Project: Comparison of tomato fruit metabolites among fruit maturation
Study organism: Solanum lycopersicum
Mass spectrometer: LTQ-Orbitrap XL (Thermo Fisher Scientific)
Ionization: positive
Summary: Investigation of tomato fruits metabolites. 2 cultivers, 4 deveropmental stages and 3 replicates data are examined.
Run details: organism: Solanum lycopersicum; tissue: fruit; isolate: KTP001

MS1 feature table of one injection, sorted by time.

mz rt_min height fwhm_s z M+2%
127.039 0.25 2.2e5 39 - -
199.169 0.50 5.9e4 22 - -
327.052 0.59 5.0e4 11 - -
578.263 0.66 3.6e4 20 - -
255.939 0.70 9.2e4 5 - -
578.527 0.70 8.5e4 6 - -
578.661 0.70 8.4e4 13 - -
578.512 0.70 7.6e4 7 - -
198.376 0.70 6.5e4 29 - -
244.021 0.72 3.0e5 5 - -
426.901 0.72 3.0e5 5 - -
249.046 0.72 2.8e5 6 - -
261.031 0.72 2.6e5 6 - -
245.018 0.72 2.5e5 5 - -
130.040 0.72 2.5e5 6 - -
411.924 0.72 2.5e5 5 - -
218.984 0.72 2.3e5 5 - -
102.034 0.72 2.2e5 6 - -
296.943 0.72 2.1e5 5 - -
227.984 0.72 2.1e5 5 - -
496.909 0.72 2.1e5 5 - -
186.044 0.72 2.1e5 6 - -
160.993 0.72 2.1e5 6 - -
113.532 0.72 2.0e5 6 - -
187.082 0.72 1.8e5 6 - -
143.997 0.72 1.8e5 5 - -
257.977 0.72 1.8e5 5 - -
353.947 0.72 1.7e5 5 - -
228.968 0.72 1.7e5 5 - -
578.341 0.72 1.6e5 8 - -
111.006 0.72 1.5e5 5 - -
231.035 0.72 1.5e5 6 - -
578.366 0.72 1.4e5 5 - -
199.161 0.72 1.4e5 8 - -
189.097 0.72 1.3e5 6 - -
143.050 0.72 1.3e5 6 - -
190.080 0.72 1.3e5 6 - -
190.051 0.72 1.2e5 8 - -
190.033 0.72 1.2e5 30 - -
107.001 0.72 1.2e5 5 - -
122.532 0.72 1.1e5 6 - -
124.024 0.72 1.0e5 6 - -
298.940 0.72 9.7e4 5 - -
339.967 0.72 9.7e4 5 - -
578.462 0.72 9.6e4 11 - -
190.088 0.72 9.5e4 6 - -
255.944 0.72 9.1e4 5 - -
311.972 0.72 8.7e4 5 - -
129.979 0.72 7.5e4 11 - -
307.990 0.72 6.9e4 4 - -
130.526 0.72 6.4e4 6 - -
190.016 0.72 5.1e4 9 - -
199.248 0.72 4.5e4 8 - -
157.018 0.74 2.8e5 6 - -
199.164 0.74 2.5e5 26 - -
145.017 0.74 2.0e5 6 - -
578.269 0.74 1.9e5 8 - -
106.004 0.74 1.9e5 6 - -
126.990 0.74 1.7e5 6 - -
327.031 0.74 1.7e5 6 - -
190.063 0.74 1.6e5 11 - -
174.025 0.74 1.6e5 5 - -
190.059 0.74 1.6e5 11 - -
327.022 0.74 1.5e5 3 - -
112.112 0.74 1.5e5 9 - -
190.067 0.74 1.5e5 27 - -
190.071 0.74 1.5e5 9 - -
190.043 0.74 1.5e5 6 - -
578.250 0.74 1.4e5 10 - -
190.047 0.74 1.4e5 8 - -
197.041 0.74 1.3e5 6 - -
190.039 0.74 1.3e5 6 - -
274.140 0.74 1.2e5 6 - -
190.075 0.74 1.2e5 10 - -
578.402 0.74 1.2e5 5 - -
578.315 0.74 1.1e5 6 - -
190.030 0.74 1.1e5 6 - -
148.976 0.74 1.1e5 6 - -
578.301 0.74 1.0e5 14 - -
188.077 0.74 9.9e4 5 - -
190.100 0.74 8.4e4 6 - -
220.981 0.74 8.3e4 3 - -
190.026 0.74 8.2e4 7 - -
578.422 0.74 7.7e4 7 - -
190.022 0.74 7.6e4 6 - -
658.143 0.74 7.6e4 6 - -
578.207 0.74 7.2e4 10 3 -
457.038 0.74 7.2e4 7 - -
213.024 0.74 6.8e4 5 - -
190.104 0.74 5.3e4 11 - -
190.002 0.74 5.0e4 14 - -
199.169 0.74 4.8e4 30 - -
149.953 0.74 4.4e4 6 - -
190.035 0.76 1.2e5 8 - -
578.384 0.76 1.1e5 7 - -
578.480 0.76 6.8e4 7 - -
198.385 0.76 6.3e4 6 - -
199.141 0.76 4.1e4 28 - -
327.039 0.78 1.2e5 11 - -
429.240 0.80 1.3e5 5 - -
234.181 0.80 7.7e4 7 - -
194.033 0.82 2.9e5 5 - -
148.060 0.82 2.7e5 4 - -
578.080 0.82 6.0e4 10 - -
173.015 0.85 5.7e4 5 - -
186.016 0.87 2.8e5 5 - -
189.135 0.87 2.1e5 5 - -
578.239 0.87 1.2e5 23 - -
578.217 0.87 1.1e5 19 - -
169.097 0.87 9.1e4 8 - -
658.126 0.87 6.5e4 14 - -
266.123 0.89 2.9e5 6 - -
489.193 0.89 1.9e5 4 - -
249.037 0.89 1.7e5 6 - -
578.327 0.89 1.3e5 12 - -
265.112 0.89 9.9e4 5 - -
578.289 0.89 7.3e4 13 - -
279.048 0.89 5.1e4 10 - -
546.597 0.89 4.8e4 8 - -
286.092 0.91 3.0e5 4 - -
129.066 0.91 2.7e5 5 - -
160.097 0.91 2.0e5 7 - -
365.105 0.91 1.6e5 6 - -
475.177 0.91 1.6e5 6 - -
176.103 0.91 1.4e5 13 - -
260.053 0.91 1.3e5 4 - -
191.103 0.91 1.2e5 5 - -
201.016 0.91 6.9e4 16 - -
198.385 0.91 6.1e4 14 - -
448.166 0.91 5.5e4 14 - -
110.060 0.91 4.6e4 24 - -
131.118 0.93 2.9e5 4 - -
361.053 0.93 2.9e5 20 - -
101.071 0.93 2.9e5 13 - -
122.027 0.93 2.6e5 9 - -
204.087 0.93 1.9e5 6 - -
346.047 0.93 1.9e5 12 - -
101.060 0.93 1.9e5 4 - -
187.108 0.93 1.7e5 4 - -
190.053 0.93 1.7e5 28 - -
351.069 0.93 1.5e5 5 - -
114.091 0.93 1.5e5 4 - -
190.056 0.93 1.4e5 31 - -
134.064 0.93 1.3e5 7 - -
205.118 0.93 1.3e5 4 - -
276.119 0.93 1.3e5 6 - -
190.079 0.93 1.3e5 19 - -
190.075 0.93 1.3e5 19 - -
578.611 0.93 1.3e5 6 - -
578.460 0.93 1.2e5 12 - -
301.043 0.93 1.2e5 6 - -
472.246 0.93 1.1e5 24 - -
460.202 0.93 1.1e5 4 - -
190.083 0.93 1.0e5 19 - -
144.066 0.93 1.0e5 8 - -
190.091 0.93 1.0e5 13 - -
190.087 0.93 9.6e4 19 - -
152.071 0.93 9.4e4 4 - -
680.035 0.93 9.4e4 24 - -
578.365 0.93 9.3e4 14 - -
578.509 0.93 9.2e4 11 - -
457.028 0.93 8.5e4 16 - -
190.095 0.93 8.4e4 13 - -
131.034 0.93 7.8e4 7 - -
793.517 0.93 7.5e4 6 - -
199.182 0.93 6.4e4 12 - -
199.082 0.93 6.3e4 23 - -
346.957 0.93 6.2e4 24 - -
190.012 0.93 4.5e4 19 - -
170.009 0.93 4.0e4 13 - -
199.149 0.93 3.7e4 10 - -
118.089 0.95 1.7e5 6 - -
157.013 0.95 1.4e5 5 - -
578.338 0.95 1.2e5 13 - -
578.481 0.95 1.1e5 7 - -
192.033 0.95 1.0e5 4 - -
284.099 0.95 9.9e4 7 - -
217.130 0.95 8.4e4 6 - -
377.048 0.95 8.4e4 4 - -
198.379 0.95 8.3e4 19 - -
188.092 0.95 6.6e4 10 - -
199.246 0.95 6.5e4 16 - -
168.066 0.95 5.3e4 16 - -
190.107 0.95 5.0e4 8 - -
190.130 0.95 4.5e4 6 - -
198.387 0.95 4.4e4 11 - -
140.503 0.95 3.8e4 11 - -
189.987 0.95 3.6e4 19 - -
121.065 0.97 2.3e5 4 - -
374.108 0.97 2.3e5 3 - -
327.055 0.97 2.0e5 11 - -
184.073 0.97 1.7e5 12 - -
190.049 0.97 1.6e5 29 - -
123.044 0.97 1.6e5 4 - -
250.038 0.97 1.4e5 5 - -
578.390 0.97 1.3e5 8 - -
340.087 0.97 1.2e5 7 - -
578.448 0.97 1.1e5 8 - -
326.072 0.97 1.1e5 8 - -
138.091 0.97 1.1e5 6 - -
